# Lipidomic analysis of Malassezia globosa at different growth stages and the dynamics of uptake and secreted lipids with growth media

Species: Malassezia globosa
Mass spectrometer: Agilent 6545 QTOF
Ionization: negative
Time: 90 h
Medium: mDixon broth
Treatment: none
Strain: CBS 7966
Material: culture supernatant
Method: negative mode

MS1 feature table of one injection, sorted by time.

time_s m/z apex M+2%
1080 202.998 9.6e2 -
1080 149.004 1.6e3 -
1081 221.010 1.0e3 -
1082 665.555 1.2e3 -
1082 503.321 1.3e3 -
1082 666.557 1.0e3 -
1082 309.175 9.4e2 -
1082 558.331 1.6e3 -
1082 501.324 9.4e2 -
1083 219.028 1.5e3 -
1083 219.049 1.4e3 -
1083 142.925 1.0e3 -
1084 559.329 1.5e3 -
1084 233.029 9.5e2 -
1085 173.010 9.5e2 -
1086 265.149 1.1e3 -
1087 415.322 1.8e3 -
1087 146.012 1.8e3 -
1087 428.307 1.0e3 -
1087 501.306 1.2e3 -
1088 684.549 1.4e3 -
1088 783.547 1.1e3 -
1088 490.318 1.4e3 -
1089 754.537 2.4e3 -
1089 207.010 1.4e3 -
1089 246.064 1.2e3 -
1090 182.988 1.1e3 -
1090 246.026 1.1e3 -
1091 517.321 2.1e3 -
1091 429.285 1.1e3 -
1093 193.012 1.3e3 -
1094 157.013 1.9e3 -
1094 501.307 1.1e3 -
1094 472.315 1.2e3 -
1095 142.925 1.2e3 -
1095 500.325 1.1e3 -
1095 501.320 1.1e3 -
1096 1012.877 2.0e3 -
1096 148.008 1.2e3 -
1096 217.012 1.0e3 -
